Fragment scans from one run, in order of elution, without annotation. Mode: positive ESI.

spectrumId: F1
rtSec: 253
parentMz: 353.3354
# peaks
- 114.0322 | 23,
- 134.0397 | 22,
- 135.9771 | 22,
- 137.9580 | 26,
- 142.9992 | 22,
- 155.0086 | 27,
- 158.1123 | 22,
- 170.0205 | 24,
- 178.8725 | 23,
- 181.9016 | 27,
- 183.0087 | 25,
- 184.9461 | 29,
- 187.0532 | 25,
- 192.0974 | 25,
- 194.1110 | 46,
- 195.0287 | 22,
- 196.9288 | 29,
- 211.1413 | 100,
- 216.8239 | 22,
- 219.9757 | 29,
- 225.0448 | 26,
- 227.1962 | 22,
- 227.2190 | 25,
- 229.1767 | 25,
- 236.8287 | 39,
- 244.0598 | 29,
- 247.9755 | 25,
- 251.8443 | 27,
- 258.8942 | 30,
- 268.7956 | 22,
- 277.0829 | 26,
- 278.3241 | 23,
- 306.0233 | 23,
- 314.8774 | 37,
- 315.0901 | 31,
- 322.0835 | 22

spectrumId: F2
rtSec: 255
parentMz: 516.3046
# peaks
- 125.0566 | 6,
- 133.0820 | 7,
- 175.0909 | 5,
- 177.1077 | 21,
- 194.1133 | 14,
- 199.0927 | 10,
- 210.0854 | 6,
- 212.1218 | 5,
- 217.1046 | 13,
- 222.1444 | 5,
- 225.0408 | 11,
- 233.1210 | 7,
- 241.1047 | 6,
- 243.1208 | 8,
- 261.1315 | 22,
- 268.0880 | 6,
- 283.1760 | 5,
- 287.1475 | 11,
- 298.9979 | 6,
- 305.1586 | 7,
- 310.1585 | 8,
- 322.8344 | 5,
- 324.0304 | 5,
- 326.1726 | 6,
- 331.1726 | 9,
- 349.1868 | 9,
- 390.4517 | 6,
- 393.2137 | 6,
- 398.9848 | 6,
- 410.0883 | 6,
- 413.2673 | 5,
- 455.2478 | 9,
- 499.2776 | 100,
- 500.2804 | 23,
- 503.3117 | 9,
- 516.3011 | 31

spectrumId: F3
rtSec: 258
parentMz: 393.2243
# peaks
- 115.9542 | 8,
- 128.1014 | 23,
- 143.1126 | 7,
- 149.0176 | 100,
- 150.0237 | 18,
- 151.0216 | 7,
- 167.0296 | 8,
- 179.1250 | 7,
- 181.1307 | 7,
- 189.0138 | 6,
- 189.1413 | 6,
- 194.0535 | 6,
- 199.1292 | 7,
- 213.1263 | 6,
- 222.1443 | 8,
- 225.0170 | 6,
- 225.1049 | 8,
- 227.1730 | 13,
- 227.1982 | 9,
- 230.1375 | 12,
- 231.9395 | 7,
- 261.0576 | 6,
- 262.0268 | 7,
- 267.0779 | 7,
- 282.9540 | 11,
- 289.2133 | 6,
- 291.8536 | 7,
- 307.1332 | 23,
- 308.1126 | 7,
- 309.0318 | 9,
- 309.1504 | 18,
- 311.1654 | 15,
- 312.1052 | 8,
- 327.1625 | 10,
- 329.1758 | 16,
- 352.1375 | 8

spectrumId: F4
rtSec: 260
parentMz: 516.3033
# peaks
- 129.0486 | 18,
- 131.0643 | 13,
- 133.0806 | 100,
- 134.0850 | 7,
- 137.0550 | 7,
- 151.0913 | 14,
- 155.0654 | 100,
- 156.0695 | 6,
- 173.0767 | 47,
- 175.0919 | 30,
- 177.1077 | 50,
- 194.1103 | 19,
- 195.1191 | 49,
- 199.0942 | 14,
- 213.1084 | 7,
- 217.1025 | 13,
- 219.1203 | 16,
- 221.1370 | 5,
- 239.1458 | 20,
- 243.1208 | 40,
- 244.0627 | 7,
- 244.1196 | 5,
- 257.1369 | 9,
- 261.1300 | 15,
- 262.0288 | 5,
- 287.1474 | 49,
- 288.1509 | 10,
- 305.1578 | 30,
- 306.1577 | 11,
- 331.1737 | 13,
- 349.1853 | 15,
- 367.1967 | 10,
- 411.2227 | 10,
- 455.2519 | 14,
- 499.2766 | 43,
- 500.2798 | 15

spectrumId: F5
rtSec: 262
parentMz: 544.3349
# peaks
- 156.0681 | 24,
- 194.1108 | 100,
- 195.1195 | 22,
- 206.8165 | 21,
- 211.1412 | 26,
- 212.1420 | 31,
- 225.0385 | 32,
- 233.1747 | 23,
- 252.0555 | 22,
- 257.0299 | 22,
- 262.0270 | 55,
- 268.8060 | 21,
- 270.7868 | 20,
- 273.1803 | 22,
- 287.1486 | 61,
- 293.1693 | 28,
- 296.9955 | 21,
- 301.9481 | 23,
- 309.0851 | 29,
- 309.1501 | 25,
- 311.1642 | 27,
- 322.7583 | 21,
- 331.7959 | 24,
- 335.1658 | 22,
- 339.1920 | 43,
- 345.1725 | 22,
- 349.0834 | 35,
- 350.9370 | 29,
- 361.9884 | 23,
- 363.9009 | 23,
- 392.8876 | 21,
- 403.4773 | 39,
- 405.0936 | 21,
- 420.9082 | 30,
- 428.1367 | 21,
- 485.2158 | 22

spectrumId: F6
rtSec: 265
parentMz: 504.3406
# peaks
- 118.0798 | 12,
- 155.1025 | 34,
- 173.1341 | 11,
- 182.0596 | 10,
- 191.9237 | 11,
- 194.1111 | 100,
- 195.1201 | 10,
- 199.0733 | 11,
- 204.0057 | 10,
- 212.1226 | 11,
- 215.1207 | 12,
- 221.0107 | 10,
- 238.0810 | 10,
- 239.0325 | 11,
- 262.0307 | 16,
- 264.8764 | 10,
- 266.2809 | 10,
- 268.2974 | 28,
- 269.2986 | 12,
- 286.0434 | 10,
- 287.1689 | 11,
- 293.1217 | 11,
- 296.9978 | 24,
- 299.0400 | 10,
- 305.0365 | 16,
- 305.9224 | 12,
- 307.0287 | 11,
- 314.9244 | 13,
- 319.8221 | 10,
- 333.9739 | 17,
- 363.7920 | 10,
- 403.0567 | 11,
- 411.9511 | 10,
- 414.8425 | 16,
- 415.3016 | 10,
- 416.8388 | 10

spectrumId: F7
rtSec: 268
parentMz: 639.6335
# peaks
- 133.0442 | 2,
- 194.1118 | 19,
- 210.0858 | 2,
- 212.1228 | 4,
- 292.2702 | 2,
- 304.2594 | 3,
- 311.3115 | 7,
- 313.2866 | 3,
- 329.3223 | 8,
- 330.0687 | 2,
- 330.3210 | 5,
- 371.3203 | 2,
- 372.3187 | 2,
- 387.3103 | 3,
- 421.1495 | 2,
- 448.9068 | 2,
- 462.9261 | 2,
- 465.8539 | 2,
- 479.2451 | 2,
- 506.9395 | 2,
- 507.3184 | 4,
- 507.9141 | 2,
- 509.3213 | 2,
- 515.0835 | 2,
- 545.0676 | 2,
- 555.9001 | 2,
- 572.7007 | 2,
- 577.9453 | 2,
- 595.4467 | 2,
- 600.8788 | 2,
- 602.7728 | 2,
- 605.4296 | 4,
- 606.4300 | 3,
- 607.4350 | 3,
- 620.9159 | 2,
- 639.6333 | 100

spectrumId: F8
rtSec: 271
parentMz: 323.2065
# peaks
- 119.0846 | 20,
- 122.0654 | 37,
- 123.0727 | 19,
- 124.0823 | 19,
- 137.0909 | 14,
- 138.0499 | 17,
- 140.0620 | 14,
- 152.9688 | 14,
- 155.0089 | 13,
- 155.1019 | 33,
- 156.1076 | 20,
- 164.1144 | 17,
- 168.0129 | 13,
- 168.8374 | 14,
- 172.1284 | 19,
- 183.9647 | 15,
- 194.1116 | 20,
- 194.8627 | 16,
- 198.8767 | 15,
- 198.9626 | 18,
- 201.0421 | 43,
- 210.0766 | 21,
- 210.1072 | 15,
- 221.1358 | 19,
- 225.8391 | 24,
- 226.8706 | 29,
- 228.0858 | 14,
- 228.8908 | 15,
- 234.0428 | 18,
- 237.9861 | 15,
- 238.0373 | 27,
- 242.0443 | 18,
- 258.8391 | 15,
- 261.0099 | 15,
- 279.0919 | 100,
- 295.2133 | 18

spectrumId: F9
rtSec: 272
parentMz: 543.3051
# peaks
- 115.9526 | 16,
- 133.0806 | 31,
- 146.0318 | 18,
- 155.0650 | 74,
- 155.9826 | 27,
- 156.0682 | 18,
- 157.0807 | 20,
- 170.0244 | 24,
- 173.0764 | 36,
- 175.0915 | 56,
- 177.1064 | 33,
- 191.8992 | 18,
- 194.1096 | 100,
- 195.1183 | 35,
- 199.0926 | 36,
- 201.1071 | 17,
- 211.1392 | 66,
- 213.1431 | 19,
- 225.0444 | 25,
- 239.1480 | 42,
- 241.0363 | 17,
- 243.1202 | 52,
- 262.0267 | 67,
- 264.0778 | 16,
- 278.1154 | 16,
- 287.1464 | 44,
- 288.1535 | 25,
- 311.1665 | 36,
- 311.6704 | 18,
- 313.1374 | 18,
- 320.8982 | 25,
- 365.2099 | 16,
- 409.1011 | 17,
- 416.6989 | 17,
- 475.9675 | 18,
- 541.2644 | 35

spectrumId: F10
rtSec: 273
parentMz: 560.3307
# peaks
- 111.0369 | 5,
- 131.0644 | 8,
- 133.0805 | 100,
- 134.0847 | 6,
- 151.0913 | 6,
- 155.0654 | 60,
- 156.0679 | 6,
- 173.0773 | 20,
- 175.0916 | 19,
- 177.1079 | 54,
- 178.1120 | 6,
- 186.1199 | 4,
- 194.1107 | 18,
- 195.1181 | 28,
- 199.0932 | 30,
- 217.1028 | 14,
- 219.1181 | 9,
- 221.1348 | 9,
- 225.0406 | 4,
- 239.1456 | 26,
- 243.1203 | 26,
- 257.1348 | 9,
- 261.1310 | 16,
- 262.0273 | 7,
- 279.1390 | 4,
- 287.1483 | 32,
- 305.1580 | 24,
- 331.1743 | 19,
- 332.1775 | 4,
- 349.1871 | 17,
- 375.2006 | 6,
- 376.2087 | 5,
- 411.2227 | 5,
- 499.2774 | 7,
- 543.3041 | 32,
- 544.3074 | 7

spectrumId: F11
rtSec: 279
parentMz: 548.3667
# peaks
- 194.1118 | 100,
- 197.1254 | 16,
- 199.0934 | 14,
- 211.1414 | 33,
- 225.0421 | 18,
- 226.0459 | 32,
- 236.0459 | 16,
- 242.0444 | 16,
- 261.0586 | 18,
- 262.0282 | 20,
- 264.0247 | 16,
- 265.1561 | 14,
- 267.1258 | 14,
- 282.0775 | 16,
- 282.9403 | 14,
- 284.1872 | 13,
- 311.1676 | 27,
- 319.1617 | 16,
- 324.0258 | 22,
- 329.8215 | 16,
- 339.1978 | 15,
- 342.0136 | 18,
- 342.7927 | 13,
- 342.9275 | 14,
- 343.9917 | 15,
- 349.2113 | 16,
- 360.0894 | 15,
- 361.1436 | 16,
- 366.0714 | 13,
- 375.2512 | 14,
- 383.8909 | 17,
- 387.0815 | 16,
- 425.1780 | 14,
- 436.9825 | 17,
- 480.9600 | 16,
- 506.3126 | 15

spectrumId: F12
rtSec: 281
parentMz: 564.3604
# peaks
- 133.0805 | 100,
- 141.9629 | 6,
- 143.0510 | 6,
- 155.0650 | 7,
- 172.1290 | 6,
- 175.0923 | 11,
- 177.1080 | 44,
- 183.1064 | 6,
- 194.1109 | 43,
- 195.1160 | 12,
- 199.0250 | 7,
- 211.1402 | 8,
- 212.1228 | 16,
- 217.1398 | 6,
- 221.1354 | 12,
- 223.0465 | 8,
- 225.0415 | 6,
- 232.0692 | 7,
- 234.0541 | 7,
- 237.1183 | 6,
- 238.1145 | 7,
- 239.1487 | 10,
- 243.1210 | 16,
- 262.0260 | 13,
- 264.0225 | 12,
- 285.0661 | 6,
- 331.1732 | 7,
- 335.9485 | 6,
- 345.7306 | 6,
- 348.1296 | 6,
- 367.2059 | 8,
- 393.2991 | 7,
- 403.9199 | 6,
- 413.8439 | 9,
- 547.3324 | 11,
- 547.8889 | 7

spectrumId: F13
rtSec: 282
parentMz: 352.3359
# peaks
- 127.0872 | 26,
- 147.1153 | 29,
- 154.9133 | 51,
- 155.1027 | 100,
- 162.8275 | 31,
- 169.0122 | 33,
- 171.1517 | 54,
- 172.1272 | 50,
- 174.1443 | 26,
- 180.0949 | 31,
- 182.9466 | 28,
- 185.1118 | 34,
- 190.1194 | 58,
- 193.9622 | 42,
- 194.1118 | 97,
- 201.0478 | 45,
- 211.1429 | 71,
- 213.1998 | 26,
- 214.1072 | 27,
- 215.8825 | 25,
- 224.0695 | 27,
- 225.0404 | 39,
- 227.1941 | 73,
- 234.8141 | 27,
- 238.8972 | 30,
- 254.8531 | 32,
- 260.9686 | 39,
- 262.0236 | 46,
- 264.8476 | 27,
- 266.8630 | 26,
- 267.0795 | 27,
- 270.0195 | 67,
- 273.0177 | 28,
- 281.1323 | 28,
- 300.8328 | 26,
- 302.0744 | 25

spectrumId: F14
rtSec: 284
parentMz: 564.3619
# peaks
- 133.0807 | 100,
- 134.0842 | 9,
- 175.0922 | 10,
- 177.1080 | 77,
- 178.1120 | 10,
- 194.1112 | 7,
- 221.1342 | 19,
- 265.1627 | 6

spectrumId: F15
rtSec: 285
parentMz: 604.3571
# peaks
- 115.0672 | 10,
- 131.0638 | 15,
- 133.0813 | 50,
- 151.0918 | 11,
- 155.0643 | 12,
- 173.0768 | 14,
- 175.0899 | 13,
- 177.1071 | 35,
- 187.0946 | 10,
- 194.1113 | 100,
- 199.0917 | 16,
- 212.1223 | 23,
- 219.1176 | 12,
- 225.0398 | 12,
- 225.1023 | 12,
- 226.0377 | 10,
- 227.0431 | 11,
- 239.1457 | 21,
- 243.1181 | 14,
- 252.0149 | 16,
- 259.0680 | 10,
- 261.1285 | 10,
- 262.0280 | 15,
- 264.0239 | 13,
- 287.1461 | 33,
- 305.1607 | 14,
- 323.1696 | 13,
- 331.1742 | 16,
- 349.1861 | 11,
- 361.0544 | 10,
- 375.1951 | 13,
- 376.1505 | 13,
- 399.9368 | 10,
- 405.6609 | 11,
- 457.0516 | 11,
- 587.3279 | 26

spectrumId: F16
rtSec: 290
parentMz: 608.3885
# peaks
- 133.0806 | 100,
- 134.0844 | 6,
- 172.1282 | 5,
- 175.0921 | 9,
- 177.1079 | 81,
- 178.1111 | 5,
- 194.1113 | 13,
- 221.1348 | 16,
- 591.3616 | 6

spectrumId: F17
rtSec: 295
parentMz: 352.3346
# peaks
- 125.1281 | 21,
- 127.0873 | 20,
- 133.0598 | 21,
- 133.0813 | 38,
- 138.9578 | 20,
- 144.0713 | 17,
- 152.1000 | 20,
- 154.9129 | 18,
- 155.0651 | 29,
- 155.1024 | 43,
- 155.1197 | 18,
- 157.1364 | 19,
- 169.0078 | 18,
- 169.1186 | 22,
- 171.0085 | 17,
- 172.1276 | 24,
- 175.0900 | 19,
- 178.1375 | 42,
- 180.0959 | 27,
- 183.9796 | 19,
- 194.1125 | 100,
- 199.0916 | 51,
- 210.0066 | 24,
- 210.0758 | 33,
- 211.1423 | 30,
- 214.7998 | 20,
- 226.0468 | 19,
- 227.1243 | 18,
- 228.0934 | 18,
- 250.1873 | 17,
- 256.2584 | 17,
- 270.0198 | 26,
- 279.2191 | 17,
- 290.8842 | 22,
- 296.8981 | 20,
- 336.1956 | 26

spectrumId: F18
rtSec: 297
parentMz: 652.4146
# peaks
- 131.0658 | 7,
- 133.0806 | 100,
- 134.0844 | 6,
- 175.0922 | 17,
- 177.1076 | 98,
- 178.1118 | 12,
- 194.1109 | 19,
- 219.1184 | 9,
- 221.1340 | 29,
- 223.1506 | 4,
- 265.1620 | 11,
- 327.2032 | 5,
- 481.2585 | 4,
- 635.3842 | 7,
- 636.3939 | 4,
- 639.6355 | 4

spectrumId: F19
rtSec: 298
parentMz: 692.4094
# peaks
- 133.0797 | 62,
- 151.0938 | 18,
- 155.0676 | 19,
- 168.0065 | 14,
- 172.1294 | 32,
- 177.1087 | 50,
- 194.1115 | 100,
- 195.1177 | 19,
- 211.1414 | 19,
- 217.1029 | 20,
- 227.0840 | 15,
- 257.1342 | 22,
- 261.1299 | 27,
- 262.0272 | 30,
- 263.0036 | 14,
- 277.0022 | 15,
- 287.1459 | 31,
- 294.0194 | 15,
- 295.1629 | 14,
- 296.9180 | 14,
- 341.9916 | 13,
- 384.8272 | 14,
- 390.0224 | 14,
- 419.2289 | 15,
- 437.1103 | 14,
- 438.0457 | 13,
- 442.2990 | 15,
- 445.8750 | 15,
- 450.9801 | 14,
- 458.0012 | 18,
- 479.7186 | 13,
- 485.0674 | 14,
- 510.1922 | 13,
- 524.3694 | 14,
- 542.9370 | 18,
- 546.0370 | 15

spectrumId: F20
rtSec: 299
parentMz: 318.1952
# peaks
- 155.1025 | 51,
- 157.0812 | 20,
- 172.0689 | 14,
- 172.1289 | 100,
- 188.0652 | 29,
- 189.0862 | 17,
- 191.9768 | 15,
- 194.1113 | 59,
- 195.1154 | 14,
- 199.1289 | 21,
- 214.8604 | 15,
- 215.0105 | 13,
- 215.8622 | 23,
- 225.0423 | 35,
- 226.0474 | 19,
- 226.9923 | 14,
- 234.0441 | 25,
- 236.0386 | 19,
- 239.1203 | 19,
- 242.0450 | 20,
- 245.1153 | 16,
- 245.8580 | 14,
- 254.1740 | 14,
- 256.2609 | 82,
- 262.0263 | 49,
- 263.0317 | 26,
- 263.0762 | 26,
- 264.0278 | 30,
- 264.0622 | 14,
- 274.0154 | 19,
- 276.0111 | 13,
- 278.0412 | 19,
- 300.1522 | 14,
- 315.1555 | 14,
- 315.1759 | 42,
- 318.1924 | 28

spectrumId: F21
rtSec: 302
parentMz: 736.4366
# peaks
- 111.0385 | 12,
- 133.0808 | 81,
- 134.0842 | 7,
- 150.9709 | 7,
- 151.0909 | 10,
- 155.0655 | 58,
- 172.1286 | 12,
- 173.0761 | 39,
- 175.0901 | 12,
- 177.1073 | 100,
- 178.1094 | 12,
- 194.1105 | 58,
- 195.1181 | 12,
- 197.0284 | 8,
- 199.0955 | 10,
- 217.1066 | 9,
- 221.1344 | 15,
- 222.1354 | 9,
- 239.1458 | 24,
- 240.1508 | 9,
- 243.1193 | 24,
- 261.1282 | 11,
- 265.1615 | 14,
- 283.1740 | 9,
- 287.1472 | 29,
- 305.1571 | 27,
- 308.1723 | 9,
- 331.1709 | 9,
- 350.1932 | 8,
- 370.9939 | 8,
- 371.2289 | 14,
- 411.2218 | 10,
- 419.2274 | 11,
- 427.6970 | 8,
- 463.2563 | 8,
- 719.4082 | 29

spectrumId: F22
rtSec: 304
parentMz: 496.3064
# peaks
- 133.0807 | 91,
- 151.0925 | 27,
- 155.0655 | 27,
- 173.0739 | 17,
- 175.0917 | 31,
- 177.1075 | 73,
- 184.0984 | 17,
- 194.1107 | 43,
- 195.1188 | 98,
- 199.0924 | 58,
- 210.1136 | 19,
- 219.1201 | 60,
- 221.1348 | 21,
- 233.0915 | 17,
- 239.1468 | 100,
- 243.1204 | 78,
- 244.1237 | 18,
- 250.1406 | 32,
- 261.1317 | 22,
- 272.1520 | 34,
- 283.1734 | 83,
- 285.1591 | 20,
- 287.1462 | 90,
- 294.1646 | 39,
- 305.1565 | 15,
- 316.1811 | 26,
- 327.2010 | 69,
- 331.1746 | 42,
- 349.1831 | 18,
- 371.2271 | 42,
- 374.2650 | 24,
- 375.1993 | 23,
- 378.1477 | 18,
- 415.2539 | 23,
- 479.2784 | 98,
- 479.7813 | 23

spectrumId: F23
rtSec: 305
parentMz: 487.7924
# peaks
- 133.0804 | 96,
- 155.0653 | 54,
- 173.8292 | 26,
- 177.1084 | 72,
- 194.1111 | 91,
- 195.1195 | 70,
- 199.0929 | 49,
- 206.1114 | 41,
- 208.1275 | 69,
- 212.1219 | 42,
- 221.1366 | 34,
- 226.0505 | 30,
- 228.1280 | 31,
- 239.1469 | 46,
- 243.1192 | 100,
- 262.0268 | 22,
- 272.1523 | 31,
- 282.2738 | 32,
- 283.1750 | 33,
- 287.1482 | 37,
- 294.1650 | 33,
- 304.2578 | 34,
- 311.9837 | 25,
- 321.8224 | 22,
- 327.1996 | 40,
- 331.1740 | 27,
- 334.8833 | 55,
- 352.8931 | 37,
- 371.2243 | 27,
- 375.2036 | 31,
- 404.9606 | 22,
- 415.2552 | 26,
- 420.9933 | 100,
- 422.9727 | 32,
- 439.0059 | 85,
- 485.1256 | 31

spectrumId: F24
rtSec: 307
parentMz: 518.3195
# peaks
- 133.0811 | 100,
- 151.0906 | 15,
- 155.0661 | 29,
- 175.0919 | 39,
- 177.1084 | 86,
- 194.1117 | 55,
- 195.1187 | 68,
- 197.1058 | 15,
- 199.0920 | 43,
- 206.1116 | 21,
- 217.1022 | 27,
- 219.1188 | 31,
- 221.1350 | 30,
- 228.1255 | 35,
- 239.1454 | 69,
- 243.1208 | 70,
- 244.1241 | 16,
- 250.1390 | 39,
- 263.1465 | 15,
- 272.1534 | 30,
- 283.1739 | 72,
- 284.1779 | 16,
- 287.1473 | 77,
- 294.1655 | 23,
- 316.1786 | 18,
- 327.2002 | 61,
- 331.1736 | 57,
- 332.1802 | 16,
- 338.1932 | 16,
- 360.2060 | 19,
- 371.2265 | 35,
- 375.2024 | 33,
- 415.2549 | 37,
- 419.2289 | 29,
- 501.2929 | 63,
- 501.7959 | 31

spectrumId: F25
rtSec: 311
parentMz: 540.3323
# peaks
- 133.0808 | 59,
- 155.0651 | 21,
- 175.0916 | 37,
- 177.1078 | 100,
- 194.1107 | 20,
- 195.1185 | 74,
- 199.0930 | 46,
- 201.1084 | 16,
- 217.1017 | 17,
- 219.1190 | 21,
- 221.1348 | 29,
- 228.1250 | 27,
- 232.1273 | 18,
- 239.1465 | 78,
- 243.1192 | 58,
- 244.1229 | 22,
- 250.1390 | 32,
- 261.1287 | 19,
- 265.1617 | 19,
- 269.1376 | 14,
- 272.1519 | 24,
- 283.1730 | 76,
- 287.1475 | 66,
- 288.1505 | 18,
- 316.1780 | 28,
- 327.2012 | 74,
- 331.1741 | 50,
- 349.1842 | 21,
- 371.2270 | 56,
- 375.2017 | 42,
- 415.2545 | 33,
- 419.2281 | 15,
- 501.2927 | 14,
- 523.3062 | 54,
- 523.8093 | 26,
- 524.3069 | 20

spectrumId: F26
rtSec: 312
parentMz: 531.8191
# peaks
- 133.0806 | 91,
- 151.0908 | 17,
- 177.1084 | 47,
- 184.0990 | 18,
- 194.1111 | 100,
- 195.1171 | 35,
- 197.1063 | 13,
- 199.0926 | 14,
- 206.1108 | 22,
- 208.1265 | 32,
- 209.1276 | 15,
- 221.1361 | 17,
- 232.1293 | 13,
- 233.9858 | 15,
- 239.1449 | 58,
- 243.1218 | 39,
- 244.1239 | 22,
- 250.1358 | 21,
- 265.1633 | 15,
- 283.1720 | 30,
- 287.1463 | 80,
- 313.1646 | 17,
- 327.2012 | 47,
- 329.2138 | 17,
- 331.1736 | 34,
- 371.2272 | 50,
- 372.2285 | 17,
- 373.2311 | 18,
- 375.2023 | 33,
- 415.2566 | 28,
- 419.2311 | 16,
- 463.2521 | 15,
- 482.9309 | 15,
- 487.3109 | 14,
- 492.1138 | 22,
- 496.8726 | 15

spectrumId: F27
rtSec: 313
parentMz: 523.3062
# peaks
- 133.0803 | 48,
- 172.1295 | 25,
- 175.0910 | 16,
- 177.1077 | 24,
- 194.1113 | 100,
- 195.1184 | 30,
- 201.1073 | 17,
- 208.1269 | 43,
- 212.1229 | 16,
- 220.1232 | 15,
- 221.1350 | 44,
- 225.0435 | 20,
- 283.1741 | 27,
- 301.1373 | 20,
- 322.9136 | 19,
- 327.1936 | 16,
- 330.8516 | 16,
- 334.0101 | 18,
- 347.0881 | 20,
- 348.8219 | 17,
- 372.2345 | 17,
- 383.9831 | 16,
- 396.8645 | 17,
- 415.2526 | 22,
- 442.8025 | 19,
- 449.2141 | 17,
- 457.8225 | 16,
- 460.7253 | 18,
- 477.2039 | 19,
- 480.9651 | 35,
- 481.9633 | 21,
- 494.8882 | 19,
- 503.3112 | 21,
- 507.3210 | 48,
- 520.2567 | 22,
- 521.1927 | 19

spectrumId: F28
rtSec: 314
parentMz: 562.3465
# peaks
- 133.0804 | 87,
- 137.0537 | 18,
- 151.0918 | 23,
- 155.0660 | 21,
- 175.0918 | 36,
- 177.1079 | 93,
- 194.1120 | 34,
- 195.1194 | 82,
- 199.0924 | 39,
- 206.1123 | 20,
- 219.1175 | 20,
- 221.1344 | 35,
- 228.1245 | 33,
- 239.1460 | 91,
- 243.1201 | 93,
- 250.1386 | 27,
- 261.1292 | 22,
- 263.1454 | 20,
- 265.1632 | 27,
- 272.1507 | 29,
- 283.1740 | 79,
- 287.1476 | 100,
- 288.1504 | 18,
- 316.1789 | 19,
- 327.2007 | 65,
- 328.2043 | 19,
- 331.1741 | 71,
- 349.1836 | 19,
- 371.2278 | 79,
- 375.2004 | 59,
- 393.2101 | 17,
- 415.2542 | 50,
- 419.2274 | 37,
- 459.2813 | 29,
- 545.3189 | 57,
- 545.8220 | 47

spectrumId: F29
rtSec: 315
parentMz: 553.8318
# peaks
- 131.0634 | 24,
- 133.0805 | 82,
- 177.1082 | 100,
- 194.1089 | 29,
- 195.1170 | 55,
- 197.1051 | 21,
- 199.0929 | 41,
- 201.1085 | 17,
- 208.1273 | 44,
- 211.1394 | 22,
- 221.1335 | 30,
- 239.1461 | 31,
- 243.1188 | 46,
- 265.1625 | 29,
- 283.1742 | 46,
- 287.1460 | 25,
- 300.1700 | 20,
- 305.1581 | 16,
- 327.1987 | 24,
- 331.1763 | 34,
- 349.1330 | 17,
- 368.1087 | 20,
- 371.2260 | 26,
- 375.2002 | 23,
- 415.2564 | 32,
- 419.2229 | 17,
- 456.8374 | 18,
- 463.2578 | 18,
- 469.0936 | 17,
- 479.1971 | 18,
- 480.9619 | 55,
- 481.9615 | 37,
- 482.9529 | 23,
- 498.9724 | 41,
- 500.9648 | 18,
- 501.2912 | 25

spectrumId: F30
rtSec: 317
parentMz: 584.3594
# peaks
- 133.0812 | 63,
- 155.0656 | 20,
- 173.0752 | 10,
- 175.0920 | 16,
- 177.1079 | 100,
- 194.1120 | 33,
- 195.1175 | 46,
- 199.0927 | 25,
- 201.1082 | 16,
- 219.1203 | 19,
- 221.1350 | 34,
- 239.1463 | 81,
- 243.1194 | 45,
- 250.1388 | 13,
- 261.1297 | 15,
- 265.1634 | 15,
- 272.1504 | 12,
- 283.1733 | 65,
- 287.1474 | 46,
- 294.1693 | 13,
- 309.1882 | 13,
- 316.1821 | 16,
- 327.2001 | 56,
- 328.2030 | 12,
- 331.1751 | 71,
- 349.1847 | 13,
- 371.2283 | 51,
- 375.2019 | 35,
- 415.2528 | 55,
- 416.2591 | 17,
- 419.2288 | 42,
- 459.2812 | 19,
- 463.2550 | 19,
- 545.3172 | 11,
- 567.3305 | 27,
- 567.8336 | 14

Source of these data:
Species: Aspergillus nidulans
Mass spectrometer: impact II
Study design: Aspergillus nidulans FGSC A4 was grown in three different media (YPD, AF6 and EG:JM) and profiled by LC-MS/MS. The design compares the metabolite profiles across growth media.
Medium: AF6
Method: Bruker impact II
Strain: FGSC A4
Study: Aspergillus nidulans FGSC A4 in different media
